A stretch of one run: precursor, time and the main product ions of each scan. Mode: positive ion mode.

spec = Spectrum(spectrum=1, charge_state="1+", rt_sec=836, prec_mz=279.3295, mz=[121.1482, 149.1244, 171.1165, 173.1657, 191.1357, 201.1377, 203.1167, 205.0829, 215.2674, 219.1175, 223.1398, 233.2418, 243.0906, 243.2887], int=[38, 999, 12, 65, 55, 179, 29, 512, 30, 809, 15, 13, 25, 14])

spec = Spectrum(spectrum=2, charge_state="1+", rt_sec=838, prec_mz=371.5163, mz=[143.1172, 147.1474, 240.2293, 241.2926, 259.2983, 268.9920, 285.1168, 302.8048, 335.2633, 337.0856, 354.2611, 355.0520, 355.2320], int=[80, 830, 48, 191, 999, 112, 24, 22, 16, 18, 74, 81, 28])

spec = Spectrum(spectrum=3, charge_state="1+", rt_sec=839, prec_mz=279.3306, mz=[149.1161, 159.2095, 201.1120, 204.8096, 205.1481, 219.1287, 221.1788, 223.2105, 243.0232, 243.2505, 261.1171], int=[478, 10, 143, 11, 213, 999, 19, 19, 17, 16, 20])

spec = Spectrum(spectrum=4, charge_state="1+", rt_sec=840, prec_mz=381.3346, mz=[161.1386, 163.1632, 181.1707, 187.1817, 197.1833, 199.2190, 201.1805, 215.1828, 225.1688, 243.1731, 261.2150, 275.2433, 279.2075, 293.1841], int=[156, 156, 372, 155, 235, 164, 334, 664, 240, 999, 532, 168, 158, 144])

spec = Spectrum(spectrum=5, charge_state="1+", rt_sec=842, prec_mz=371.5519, mz=[147.1865, 223.2108, 240.1483, 241.2050, 259.2269, 325.7740, 355.2735, 356.2727], int=[999, 10, 26, 282, 455, 55, 16, 27])

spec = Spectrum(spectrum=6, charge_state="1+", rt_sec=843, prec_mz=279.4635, mz=[147.1166, 149.1397, 199.1793, 201.1940, 204.9191, 205.1859, 210.2419, 215.1796, 219.1744, 223.1004, 225.0859, 237.9913, 243.1797], int=[36, 999, 28, 279, 199, 378, 49, 54, 873, 101, 31, 14, 14])

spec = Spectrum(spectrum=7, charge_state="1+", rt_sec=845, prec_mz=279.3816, mz=[119.1169, 149.1321, 165.1796, 173.1154, 201.1559, 205.1126, 219.1431, 223.1856, 233.0858, 243.1169, 247.1796, 261.2065], int=[46, 993, 24, 12, 226, 485, 999, 20, 52, 11, 36, 36])

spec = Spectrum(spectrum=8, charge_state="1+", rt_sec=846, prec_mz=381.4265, mz=[163.1959, 171.1432, 179.1837, 181.1295, 187.1910, 197.1877, 201.1803, 215.1835, 225.1679, 233.1766, 243.1866, 261.1880, 275.1987, 363.2539], int=[164, 87, 86, 175, 163, 490, 95, 469, 311, 138, 999, 552, 267, 95])

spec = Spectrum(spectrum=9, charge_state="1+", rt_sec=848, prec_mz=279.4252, mz=[149.1280, 167.1170, 169.1482, 201.1020, 205.1221, 219.1124, 221.1662, 225.2110, 237.2732, 243.1622, 261.0266, 261.3067], int=[507, 26, 15, 121, 381, 999, 26, 18, 17, 77, 38, 26])

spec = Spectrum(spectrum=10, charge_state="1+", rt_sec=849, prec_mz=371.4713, mz=[147.1645, 187.2416, 234.8669, 241.2059, 247.8670, 259.2792, 271.2732, 325.9301, 355.0204], int=[999, 21, 26, 182, 15, 499, 48, 10, 88])

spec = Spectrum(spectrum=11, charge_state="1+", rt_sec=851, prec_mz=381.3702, mz=[161.1478, 169.1400, 179.1619, 181.1917, 187.2255, 197.2062, 199.1844, 201.1541, 215.1948, 225.1621, 243.2074, 261.1595, 275.2022, 279.2411], int=[209, 167, 301, 222, 185, 380, 265, 171, 999, 523, 845, 599, 426, 101])

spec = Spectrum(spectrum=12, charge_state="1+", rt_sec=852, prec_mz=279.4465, mz=[147.0854, 149.1364, 197.2418, 201.2066, 205.1030, 215.1170, 219.0944, 223.0857, 243.2500, 255.8993, 261.1562], int=[13, 625, 41, 156, 328, 41, 999, 44, 80, 53, 55])

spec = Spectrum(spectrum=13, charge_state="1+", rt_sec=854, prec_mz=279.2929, mz=[149.1118, 161.1796, 167.0855, 187.0859, 201.0942, 205.0748, 215.1470, 219.1107, 223.1765], int=[999, 14, 38, 16, 146, 462, 12, 841, 68])

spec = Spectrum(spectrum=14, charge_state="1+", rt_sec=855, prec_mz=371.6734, mz=[129.1718, 147.1514, 223.2016, 240.8222, 241.2352, 249.1168, 259.2516, 269.1169, 287.3044, 354.3052, 355.0963, 356.1799], int=[999, 433, 29, 58, 285, 17, 381, 31, 31, 34, 103, 17])

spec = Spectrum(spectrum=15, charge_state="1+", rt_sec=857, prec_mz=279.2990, mz=[149.1182, 167.1051, 183.1784, 187.1166, 191.2080, 201.1192, 205.1735, 219.1403, 251.1170, 261.2318, 263.2418], int=[679, 49, 11, 20, 39, 61, 411, 999, 32, 73, 43])

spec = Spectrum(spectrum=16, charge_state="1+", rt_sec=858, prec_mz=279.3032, mz=[143.1790, 149.1360, 167.0283, 191.1814, 199.2106, 201.2059, 205.1533, 219.1373, 220.1165, 225.2415, 236.8672, 243.2124, 261.2115], int=[22, 966, 34, 68, 40, 59, 297, 999, 36, 11, 37, 122, 71])

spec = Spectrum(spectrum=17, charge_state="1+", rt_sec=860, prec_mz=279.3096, mz=[149.1426, 150.0766, 167.0542, 173.1797, 201.0697, 205.1128, 215.2418, 219.1114, 220.1484, 225.1797, 242.9581, 243.1732, 261.1796, 263.2422], int=[999, 33, 51, 29, 138, 455, 22, 852, 21, 44, 55, 36, 29, 45])

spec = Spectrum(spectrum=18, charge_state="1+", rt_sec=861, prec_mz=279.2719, mz=[149.1089, 167.0858, 201.1015, 205.0159, 205.1911, 215.1482, 219.1199, 220.2730, 238.0233, 253.1918], int=[608, 33, 233, 274, 80, 22, 999, 59, 27, 12])

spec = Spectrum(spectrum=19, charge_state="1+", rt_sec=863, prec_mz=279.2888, mz=[147.1793, 149.1267, 151.1169, 179.1478, 193.1792, 201.0615, 201.1636, 205.1010, 217.0543, 219.1346, 237.1795, 243.2254], int=[61, 854, 28, 12, 40, 126, 16, 370, 26, 999, 55, 116])

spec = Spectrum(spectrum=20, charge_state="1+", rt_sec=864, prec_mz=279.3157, mz=[149.1172, 167.0883, 181.1484, 199.1098, 201.1086, 205.1492, 219.0982, 223.1794, 237.9608, 239.0233, 243.2732, 261.2128], int=[731, 31, 24, 52, 148, 473, 999, 16, 12, 20, 12, 90])

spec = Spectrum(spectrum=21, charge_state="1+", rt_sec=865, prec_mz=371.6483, mz=[129.1714, 147.1544, 201.2117, 235.2730, 241.2263, 244.9606, 249.2421, 259.2445, 261.0859, 275.2420, 342.8863, 348.0860, 355.1671], int=[999, 565, 18, 27, 151, 24, 10, 362, 10, 34, 10, 16, 110])

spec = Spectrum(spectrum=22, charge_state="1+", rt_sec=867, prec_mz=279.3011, mz=[149.1151, 159.1443, 167.0069, 183.0858, 201.1382, 204.7587, 205.1428, 215.1257, 219.1487, 223.1482, 233.1794, 243.2557, 261.1176, 269.8359], int=[651, 37, 31, 37, 237, 25, 304, 37, 999, 52, 46, 129, 38, 34])

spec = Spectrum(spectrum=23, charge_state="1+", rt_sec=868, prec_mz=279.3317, mz=[149.1157, 150.1792, 169.1166, 191.1477, 201.0861, 205.0763, 219.1293, 221.1185, 223.1358, 225.2025, 237.1165, 243.2081, 261.1792], int=[938, 30, 55, 13, 75, 360, 999, 57, 140, 86, 45, 111, 29])

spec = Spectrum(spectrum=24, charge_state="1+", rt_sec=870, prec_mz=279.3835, mz=[142.8980, 149.1492, 167.0691, 175.8672, 201.0968, 205.1596, 215.2572, 217.2103, 219.1311, 233.1197, 239.2108, 243.1019, 261.1794], int=[23, 552, 56, 26, 100, 175, 31, 23, 999, 15, 41, 10, 63])

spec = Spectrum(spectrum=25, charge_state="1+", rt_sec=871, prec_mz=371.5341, mz=[129.1317, 145.9934, 147.1515, 223.2419, 241.1845, 259.2372, 283.1680, 355.1530], int=[999, 16, 690, 20, 185, 325, 28, 18])

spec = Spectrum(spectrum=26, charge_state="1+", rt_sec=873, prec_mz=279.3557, mz=[149.1274, 166.2107, 187.1170, 201.1052, 204.0561, 205.1150, 207.1485, 214.9926, 219.1271, 223.2416, 243.1797, 260.2110, 261.2874, 262.2107], int=[999, 43, 25, 249, 31, 342, 80, 26, 766, 23, 23, 22, 59, 49])

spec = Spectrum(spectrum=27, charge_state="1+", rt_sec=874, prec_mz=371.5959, mz=[147.1617, 163.0234, 241.2270, 249.1790, 259.2224, 266.1486, 315.1797, 342.8983, 352.9605, 354.3983, 355.1107, 356.1896], int=[999, 19, 222, 37, 851, 28, 45, 24, 30, 105, 121, 81])

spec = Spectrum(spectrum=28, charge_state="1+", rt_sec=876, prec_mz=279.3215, mz=[131.1483, 149.1179, 167.2103, 201.0855, 205.0921, 215.1416, 219.1355, 235.0609, 235.2570, 237.9291, 243.1163, 261.1798], int=[19, 999, 28, 106, 249, 21, 946, 28, 16, 25, 63, 14])

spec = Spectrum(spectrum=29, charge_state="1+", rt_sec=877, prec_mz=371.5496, mz=[129.1505, 147.1720, 157.1170, 213.2420, 223.2111, 241.2443, 258.8391, 259.2373, 274.3068, 329.9295, 353.2774, 355.1353, 356.0867, 369.1482], int=[999, 506, 23, 35, 13, 270, 23, 296, 14, 15, 40, 52, 21, 23])

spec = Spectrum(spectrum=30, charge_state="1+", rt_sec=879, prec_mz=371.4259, mz=[129.1672, 147.1891, 199.2417, 205.1999, 223.2758, 234.9603, 241.2718, 259.2546, 285.9609, 342.9918, 354.3671, 355.1341], int=[999, 480, 25, 18, 19, 12, 178, 296, 11, 11, 37, 79])

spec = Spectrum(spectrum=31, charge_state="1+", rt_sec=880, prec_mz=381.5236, mz=[149.1389, 163.1901, 181.1604, 187.1548, 197.1856, 199.1930, 201.1339, 215.2039, 225.1365, 243.1245, 247.2107, 261.1727, 275.1847, 293.2012], int=[180, 182, 213, 273, 419, 183, 195, 815, 357, 999, 188, 919, 256, 206])

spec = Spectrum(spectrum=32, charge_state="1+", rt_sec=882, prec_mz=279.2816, mz=[149.0996, 173.0612, 191.2014, 201.0764, 204.8008, 205.1715, 217.1795, 219.1170, 223.2814, 237.1480, 260.2415, 264.1795], int=[507, 30, 24, 113, 53, 244, 22, 999, 54, 36, 14, 12])

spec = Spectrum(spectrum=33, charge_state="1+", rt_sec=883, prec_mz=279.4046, mz=[149.1219, 191.0858, 201.0143, 201.2071, 201.9919, 205.1422, 215.1246, 219.1229, 220.8391, 221.1536, 233.1548, 242.0550, 261.0845, 263.1796], int=[505, 19, 114, 25, 27, 229, 24, 999, 33, 22, 30, 22, 29, 34])

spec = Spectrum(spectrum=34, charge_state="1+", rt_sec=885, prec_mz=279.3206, mz=[149.1125, 163.1795, 165.1165, 176.1483, 191.1485, 201.1154, 204.1797, 205.1702, 215.2730, 219.1178, 223.1193, 243.2409, 249.1794, 261.1805], int=[999, 85, 25, 55, 16, 374, 30, 351, 62, 876, 70, 21, 26, 61])

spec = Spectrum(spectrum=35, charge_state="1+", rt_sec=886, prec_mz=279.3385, mz=[149.1097, 173.0233, 187.1745, 201.1060, 203.7646, 204.8545, 205.1455, 219.1213, 223.2659, 237.2109, 243.1963, 261.1167], int=[820, 81, 25, 303, 13, 87, 395, 999, 44, 20, 106, 23])

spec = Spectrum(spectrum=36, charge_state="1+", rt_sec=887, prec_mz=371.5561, mz=[147.1879, 148.1204, 199.1791, 241.2500, 259.2597, 283.2422, 325.0856, 330.0234, 354.3198, 355.1358], int=[999, 22, 17, 416, 654, 41, 59, 26, 25, 57])

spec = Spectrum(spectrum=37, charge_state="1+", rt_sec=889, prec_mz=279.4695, mz=[149.1095, 167.1067, 173.1480, 190.9934, 191.2214, 201.1474, 205.0909, 205.2013, 206.1170, 215.2151, 219.1454, 255.8358, 261.2297, 262.0867], int=[622, 19, 30, 38, 29, 130, 341, 65, 39, 101, 999, 48, 26, 36])

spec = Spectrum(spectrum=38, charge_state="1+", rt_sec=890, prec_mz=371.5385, mz=[129.1461, 147.1451, 205.2109, 235.1483, 241.2315, 259.2724, 353.2991, 354.2354, 355.1002], int=[999, 942, 16, 11, 364, 443, 12, 54, 139])

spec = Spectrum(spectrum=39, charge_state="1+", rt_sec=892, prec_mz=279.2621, mz=[128.1124, 133.1478, 149.1347, 167.0842, 201.1406, 204.9849, 205.2065, 219.1323, 220.9921, 233.2600, 243.1915, 247.1171, 250.3042, 261.1852], int=[43, 22, 713, 81, 91, 178, 180, 999, 15, 23, 62, 16, 22, 30])

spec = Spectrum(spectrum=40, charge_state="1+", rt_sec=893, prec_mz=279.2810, mz=[133.0855, 143.1481, 149.0854, 163.1168, 167.1011, 201.1326, 205.1301, 209.0541, 213.0233, 219.0963, 223.1167, 237.1790, 243.1413, 261.1666], int=[21, 61, 999, 16, 42, 380, 283, 20, 17, 975, 28, 25, 28, 21])

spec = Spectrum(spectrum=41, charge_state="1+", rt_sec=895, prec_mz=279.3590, mz=[149.1317, 151.1796, 177.1789, 191.2292, 201.0780, 205.2150, 215.1553, 219.1250, 237.2211, 237.9609, 251.1483, 261.2102, 277.1483], int=[761, 32, 17, 61, 142, 273, 20, 999, 21, 15, 19, 11, 37])

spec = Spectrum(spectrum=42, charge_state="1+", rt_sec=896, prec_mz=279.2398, mz=[149.1121, 195.1482, 201.1126, 205.1135, 209.1171, 219.1219, 223.1710, 243.0859, 249.2730, 251.1794, 261.3039], int=[633, 64, 268, 142, 13, 999, 61, 21, 39, 29, 31])

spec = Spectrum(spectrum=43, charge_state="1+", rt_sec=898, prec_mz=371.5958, mz=[143.1166, 147.1704, 166.1481, 207.1794, 240.7328, 241.2306, 247.1484, 259.2374, 283.1481, 293.9297, 301.3046, 342.9920, 343.8983, 355.2444], int=[30, 999, 50, 20, 19, 340, 39, 741, 19, 18, 34, 87, 51, 97])

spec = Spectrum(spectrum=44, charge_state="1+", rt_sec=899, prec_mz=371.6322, mz=[129.1725, 147.1570, 240.7530, 241.2407, 259.2790, 263.1792, 285.0543, 355.1553], int=[999, 521, 12, 334, 279, 13, 10, 44])

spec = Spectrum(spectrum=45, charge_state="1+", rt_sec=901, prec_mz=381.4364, mz=[169.1925, 181.1886, 197.1667, 199.1659, 201.1400, 205.2449, 215.2035, 217.1817, 225.2038, 243.1411, 247.2214, 261.2321, 275.2251, 293.2266], int=[90, 203, 371, 158, 211, 67, 696, 105, 233, 999, 109, 631, 246, 115])

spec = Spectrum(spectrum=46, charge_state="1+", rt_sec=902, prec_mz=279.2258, mz=[139.1168, 149.1047, 165.1476, 191.0830, 201.1233, 205.1172, 215.2174, 217.0541, 219.1424, 223.1048, 235.2733, 236.2416, 243.1471, 261.2154], int=[38, 999, 16, 42, 192, 564, 50, 10, 745, 45, 41, 19, 11, 156])

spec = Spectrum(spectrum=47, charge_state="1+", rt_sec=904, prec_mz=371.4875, mz=[129.1725, 129.8865, 147.1554, 169.8665, 240.7340, 241.2059, 258.7445, 259.2346, 301.2733, 334.8980, 353.3947, 355.0635], int=[999, 57, 660, 10, 25, 304, 22, 400, 15, 16, 10, 15])

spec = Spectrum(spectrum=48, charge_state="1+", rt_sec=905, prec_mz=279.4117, mz=[113.1478, 149.1606, 167.1131, 187.1524, 197.0857, 201.0563, 201.2419, 205.0748, 219.1369, 233.1483, 243.1747, 261.1091, 261.2971, 263.3040], int=[20, 975, 49, 44, 24, 70, 47, 327, 999, 41, 55, 63, 28, 12])

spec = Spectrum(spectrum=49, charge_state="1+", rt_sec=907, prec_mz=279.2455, mz=[149.1072, 151.0856, 166.9297, 197.1991, 201.1509, 205.1053, 219.1414, 223.2108, 233.1077, 243.1482], int=[999, 74, 50, 18, 125, 574, 902, 28, 72, 82])

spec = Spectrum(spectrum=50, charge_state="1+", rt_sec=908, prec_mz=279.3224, mz=[121.1479, 149.1286, 165.0858, 177.1481, 200.8043, 201.1302, 205.1350, 215.2322, 219.1232, 221.0546, 237.2949, 261.2563], int=[33, 999, 45, 32, 42, 114, 454, 63, 864, 15, 75, 60])

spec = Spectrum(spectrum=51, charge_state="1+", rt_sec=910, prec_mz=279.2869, mz=[149.1430, 189.1170, 191.1171, 201.1109, 205.1210, 210.9293, 215.1480, 219.0989, 223.1608, 243.1890, 261.1640], int=[999, 74, 12, 94, 475, 32, 35, 902, 65, 49, 64])

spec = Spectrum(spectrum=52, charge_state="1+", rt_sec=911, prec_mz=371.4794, mz=[113.1480, 129.1736, 147.1450, 240.9368, 241.2857, 259.2438, 272.1842, 311.9293, 329.9605, 355.1366], int=[15, 999, 494, 49, 207, 218, 21, 14, 14, 22])

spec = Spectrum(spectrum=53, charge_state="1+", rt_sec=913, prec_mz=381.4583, mz=[157.1805, 169.2067, 181.1573, 187.1904, 197.2269, 199.1623, 215.2259, 217.1774, 225.1447, 243.1889, 261.1461, 275.2353, 279.1470, 293.2612], int=[122, 269, 440, 213, 450, 216, 784, 126, 360, 999, 650, 340, 195, 178])

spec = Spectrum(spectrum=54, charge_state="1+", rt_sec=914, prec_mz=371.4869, mz=[147.1914, 205.2103, 229.0542, 241.1992, 259.2556, 299.0859, 301.2726, 311.3045, 325.8042, 353.1487, 354.2774, 355.1156], int=[999, 36, 58, 370, 802, 58, 14, 20, 15, 92, 100, 136])

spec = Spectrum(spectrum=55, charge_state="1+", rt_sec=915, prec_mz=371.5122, mz=[129.1461, 147.1564, 205.1483, 223.1619, 241.2353, 259.2488, 269.0546, 326.2442, 343.8924, 354.1168, 355.1546], int=[999, 579, 12, 16, 232, 349, 25, 18, 16, 21, 81])

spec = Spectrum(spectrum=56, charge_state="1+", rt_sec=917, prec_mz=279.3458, mz=[145.1792, 148.8235, 149.1092, 167.1572, 191.1858, 201.1615, 205.1328, 215.1801, 219.1141, 233.9612, 237.2031, 237.9915, 243.1348, 261.2592], int=[17, 80, 627, 45, 62, 238, 381, 83, 999, 26, 104, 26, 40, 63])

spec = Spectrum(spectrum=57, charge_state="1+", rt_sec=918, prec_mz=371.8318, mz=[113.0541, 147.1446, 223.1859, 241.2365, 247.2671, 258.8296, 259.2231, 265.2414, 294.0232, 325.9924, 353.1807, 354.9912, 355.1917, 356.7118], int=[15, 999, 38, 322, 58, 43, 782, 22, 18, 15, 40, 32, 27, 22])

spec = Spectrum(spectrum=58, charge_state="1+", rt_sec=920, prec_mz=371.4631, mz=[113.1046, 147.1644, 177.1168, 223.1482, 241.2702, 247.2423, 258.1762, 259.2729, 269.0211, 273.2415, 293.9294, 309.2105, 343.7408, 355.1858], int=[25, 999, 28, 92, 447, 46, 11, 531, 12, 21, 13, 11, 11, 129])

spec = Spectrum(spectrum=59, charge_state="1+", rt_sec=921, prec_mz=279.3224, mz=[149.1485, 187.2328, 191.0859, 201.2033, 205.0581, 219.1221, 223.1794, 225.1797, 233.1796, 237.8986, 242.2733, 243.1816, 256.0233, 261.2927], int=[908, 28, 39, 46, 293, 999, 44, 50, 16, 25, 17, 36, 15, 31])

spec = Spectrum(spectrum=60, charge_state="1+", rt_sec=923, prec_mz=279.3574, mz=[125.1486, 145.1164, 149.1047, 167.0104, 167.2034, 201.1202, 204.7859, 205.1070, 219.1528, 221.0856, 233.1204, 237.2108, 243.0571, 251.1483], int=[15, 26, 740, 19, 17, 175, 46, 398, 999, 19, 55, 42, 33, 17])

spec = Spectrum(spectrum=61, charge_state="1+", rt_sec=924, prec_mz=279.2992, mz=[149.1364, 173.0856, 175.1163, 191.1787, 201.0069, 205.1418, 215.1797, 219.0910, 219.2502, 223.2204, 251.0540, 261.2052], int=[521, 19, 11, 11, 122, 302, 31, 999, 192, 99, 19, 31])

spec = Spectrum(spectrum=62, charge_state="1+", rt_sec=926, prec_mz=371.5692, mz=[129.1707, 147.1810, 177.1795, 238.1484, 241.1673, 247.1795, 259.2889, 281.2107, 309.3045, 337.0870, 343.7729, 355.0779], int=[999, 374, 33, 12, 96, 19, 198, 19, 10, 14, 11, 85])

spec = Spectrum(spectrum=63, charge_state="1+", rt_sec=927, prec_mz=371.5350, mz=[129.1685, 239.1171, 240.9481, 241.2013, 247.2735, 259.2574, 269.0363, 285.9922, 353.3447, 355.0973], int=[999, 13, 33, 20, 16, 451, 18, 15, 17, 29])

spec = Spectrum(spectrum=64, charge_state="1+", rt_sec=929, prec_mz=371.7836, mz=[129.1478, 130.1515, 143.1339, 147.1548, 221.2108, 240.8588, 241.2429, 259.2791, 260.2157, 315.3930, 334.9295, 344.1483, 354.2732, 355.1526], int=[999, 23, 25, 736, 24, 41, 242, 418, 27, 20, 28, 14, 49, 46])

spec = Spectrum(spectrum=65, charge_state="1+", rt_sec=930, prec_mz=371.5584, mz=[110.8924, 143.1575, 147.1306, 147.8810, 148.1873, 157.1481, 205.2103, 241.2070, 259.2690, 293.9301, 309.2730, 343.8362, 354.2107, 355.2411], int=[77, 46, 999, 34, 15, 67, 30, 445, 496, 11, 52, 16, 49, 79])

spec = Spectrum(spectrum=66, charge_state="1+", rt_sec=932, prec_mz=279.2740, mz=[149.1457, 183.1168, 191.1792, 201.0887, 205.1809, 215.1253, 219.1376, 223.1170, 237.9914, 243.1392, 251.1476, 261.0867, 274.9598], int=[999, 23, 56, 124, 332, 27, 912, 52, 26, 49, 17, 12, 13])

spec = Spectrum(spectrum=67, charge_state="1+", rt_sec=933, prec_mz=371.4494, mz=[147.1396, 203.1480, 241.2580, 241.7437, 259.2471, 269.0230, 285.9612, 335.0551, 343.3671, 353.1798, 354.2436, 355.0850, 363.2737], int=[999, 23, 401, 21, 774, 48, 38, 61, 50, 42, 15, 26, 65])

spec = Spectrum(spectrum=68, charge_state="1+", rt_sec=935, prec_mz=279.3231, mz=[149.1009, 201.1122, 204.2377, 205.1407, 205.2488, 215.2685, 219.1154, 223.2051, 225.1166, 233.1679, 243.1794, 261.1347], int=[739, 95, 25, 304, 37, 76, 999, 51, 17, 28, 41, 48])

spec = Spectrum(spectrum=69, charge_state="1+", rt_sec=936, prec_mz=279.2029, mz=[149.1327, 169.2107, 179.1171, 191.1727, 201.1211, 205.0847, 215.0233, 219.1222, 223.1132, 243.3042, 250.1169, 256.0233, 261.2421], int=[951, 20, 22, 59, 277, 357, 52, 999, 117, 26, 16, 12, 39])

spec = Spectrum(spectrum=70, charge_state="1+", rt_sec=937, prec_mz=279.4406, mz=[149.1178, 167.1172, 191.0859, 201.1023, 204.0855, 205.1317, 219.1387, 220.9920, 223.1795, 255.8043, 261.2245], int=[691, 24, 14, 14, 65, 490, 999, 16, 38, 14, 41])

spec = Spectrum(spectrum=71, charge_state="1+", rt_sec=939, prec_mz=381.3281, mz=[181.1887, 187.1755, 197.2189, 199.2091, 201.1676, 215.2029, 225.1447, 229.1924, 233.2179, 243.1668, 257.1397, 261.1849, 275.1093, 279.1601], int=[167, 125, 231, 225, 161, 742, 372, 127, 186, 999, 135, 572, 269, 164])

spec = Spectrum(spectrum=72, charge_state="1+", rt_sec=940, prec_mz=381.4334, mz=[163.1778, 173.2014, 181.1726, 187.2249, 197.2015, 199.1438, 201.1887, 215.2101, 225.1351, 229.2310, 243.1536, 261.1776, 275.2012, 293.2447], int=[161, 123, 302, 183, 332, 165, 132, 622, 396, 132, 999, 761, 282, 147])

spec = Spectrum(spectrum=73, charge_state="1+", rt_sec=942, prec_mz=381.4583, mz=[171.2003, 173.2123, 197.2219, 199.1362, 201.1549, 215.1798, 217.2280, 225.1905, 243.1584, 247.1392, 261.2358, 275.2000, 279.1788, 293.2194], int=[95, 128, 242, 144, 165, 578, 101, 254, 999, 93, 504, 376, 95, 299])

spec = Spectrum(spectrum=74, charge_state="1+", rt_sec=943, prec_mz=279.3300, mz=[149.1302, 162.0543, 197.1483, 201.1644, 204.7811, 205.1620, 215.2108, 219.1408, 233.2106, 237.0544, 238.0546, 243.0867, 250.1789, 261.1351], int=[591, 15, 27, 156, 26, 179, 34, 999, 28, 11, 23, 22, 19, 33])

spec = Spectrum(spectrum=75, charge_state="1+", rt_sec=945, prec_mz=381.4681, mz=[161.1570, 163.1382, 171.1319, 173.2064, 181.1835, 187.1602, 197.1797, 215.1253, 221.1340, 225.1119, 243.1644, 261.1639, 275.1480, 293.2175], int=[170, 206, 150, 135, 358, 153, 496, 481, 133, 270, 967, 999, 288, 159])

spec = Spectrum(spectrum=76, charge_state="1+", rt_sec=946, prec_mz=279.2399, mz=[149.1403, 169.1796, 201.1547, 205.0383, 215.2726, 219.1423, 223.2419, 232.1169, 233.0543, 243.0545, 255.9399, 261.0811], int=[776, 54, 126, 281, 17, 999, 43, 16, 16, 28, 53, 15])

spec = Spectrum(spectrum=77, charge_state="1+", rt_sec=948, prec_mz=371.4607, mz=[147.1306, 241.1232, 241.2692, 259.2416, 294.2415, 302.9608, 341.8674, 342.9607, 352.3380, 355.1071], int=[999, 316, 29, 737, 20, 44, 78, 122, 38, 113])

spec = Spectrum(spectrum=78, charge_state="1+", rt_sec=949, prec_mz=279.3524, mz=[149.1556, 187.2105, 191.0229, 192.1797, 197.1165, 200.1797, 201.0620, 204.2467, 205.1510, 215.1932, 219.1490, 221.1792, 243.1198, 261.1647], int=[649, 27, 16, 36, 19, 41, 152, 17, 235, 55, 999, 32, 53, 85])

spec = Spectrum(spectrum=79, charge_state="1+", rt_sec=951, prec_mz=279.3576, mz=[149.1043, 173.0815, 175.1483, 201.0969, 205.0954, 215.2107, 219.1315, 219.9970, 223.0555, 251.1169, 261.1964], int=[646, 12, 12, 188, 233, 26, 999, 60, 13, 21, 118])

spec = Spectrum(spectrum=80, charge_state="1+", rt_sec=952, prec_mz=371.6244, mz=[129.1711, 147.1945, 205.1206, 223.2639, 241.1643, 259.2763, 263.1548, 315.3355, 352.8670, 353.3671, 354.2379, 354.3782, 355.1507], int=[999, 798, 17, 14, 197, 409, 41, 18, 21, 12, 74, 22, 45])

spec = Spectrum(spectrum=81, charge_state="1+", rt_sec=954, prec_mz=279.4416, mz=[149.1183, 167.1168, 187.1913, 201.0915, 202.2413, 205.1220, 205.2132, 219.1421, 233.0810, 233.2536, 261.2473], int=[357, 11, 66, 251, 10, 127, 20, 999, 16, 15, 58])

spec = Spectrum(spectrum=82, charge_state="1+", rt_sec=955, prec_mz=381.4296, mz=[161.1712, 169.1806, 173.1817, 181.1523, 197.1346, 199.1904, 215.1988, 217.2054, 225.2168, 233.2515, 243.1749, 261.2045, 275.1796, 293.1565], int=[113, 152, 150, 186, 314, 235, 992, 139, 490, 214, 999, 713, 214, 129])

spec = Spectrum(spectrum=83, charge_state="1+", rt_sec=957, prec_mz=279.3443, mz=[149.1255, 171.0224, 189.0854, 191.1192, 201.1528, 204.8290, 205.1681, 215.0858, 219.1392, 225.0542, 237.2103, 261.1483], int=[600, 13, 13, 19, 346, 58, 228, 24, 999, 22, 15, 22])

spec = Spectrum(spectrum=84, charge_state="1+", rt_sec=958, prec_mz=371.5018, mz=[129.1730, 205.2452, 223.1754, 241.2643, 259.2607, 265.1483, 281.2425, 354.2107, 355.1552, 356.1482], int=[999, 40, 12, 200, 280, 22, 22, 12, 46, 34])

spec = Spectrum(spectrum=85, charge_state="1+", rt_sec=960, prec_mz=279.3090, mz=[149.1378, 155.1482, 169.1794, 173.1169, 187.1796, 197.1795, 201.1896, 205.1732, 215.2350, 219.1038, 238.1164, 242.0231, 243.0759, 261.1796], int=[895, 37, 17, 41, 18, 73, 165, 380, 20, 999, 20, 27, 66, 56])

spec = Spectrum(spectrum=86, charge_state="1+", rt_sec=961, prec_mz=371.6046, mz=[129.1622, 130.1166, 147.1387, 194.2109, 239.8701, 240.8413, 241.2329, 259.2703, 285.0549, 309.3676, 342.8984, 353.1796, 354.2609, 355.2249], int=[999, 16, 631, 26, 23, 13, 164, 270, 28, 13, 18, 30, 44, 60])

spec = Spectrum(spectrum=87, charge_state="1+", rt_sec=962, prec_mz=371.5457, mz=[147.1429, 148.0427, 153.0857, 157.1169, 192.2105, 205.1795, 223.2368, 241.2426, 259.2589, 265.2731, 342.9606, 353.3046, 354.3351, 355.1008], int=[999, 31, 22, 19, 31, 26, 58, 420, 669, 53, 32, 32, 21, 24])

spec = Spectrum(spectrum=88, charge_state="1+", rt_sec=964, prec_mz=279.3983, mz=[149.0905, 163.1167, 177.1171, 187.1795, 201.0878, 202.0539, 205.1286, 219.1381, 220.0550, 223.2421, 225.2106, 243.1794, 249.2109, 261.1609], int=[694, 28, 38, 13, 202, 12, 316, 999, 33, 47, 25, 19, 26, 26])

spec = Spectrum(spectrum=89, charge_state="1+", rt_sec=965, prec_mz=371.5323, mz=[147.1613, 205.0537, 240.8401, 241.1705, 258.8665, 259.2752, 266.1797, 269.0233, 285.0230, 311.8669, 315.1483, 336.2422, 355.1628, 356.1795], int=[999, 10, 11, 355, 25, 403, 50, 51, 19, 20, 28, 41, 118, 55])

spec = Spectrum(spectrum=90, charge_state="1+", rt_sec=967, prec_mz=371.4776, mz=[129.1613, 143.1482, 147.1933, 165.0856, 240.9492, 241.2400, 259.2393, 355.1187], int=[999, 28, 486, 24, 68, 78, 385, 47])

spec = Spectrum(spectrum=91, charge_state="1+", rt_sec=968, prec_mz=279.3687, mz=[149.1174, 201.1698, 205.1007, 215.1995, 219.1148, 233.2689, 236.9298, 243.1792, 244.1168, 261.2406], int=[999, 178, 425, 17, 979, 58, 22, 20, 11, 17])

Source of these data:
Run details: run type: blank; method: positive mode, ion trap
Dataset: C.lacinia e T. diversifolia
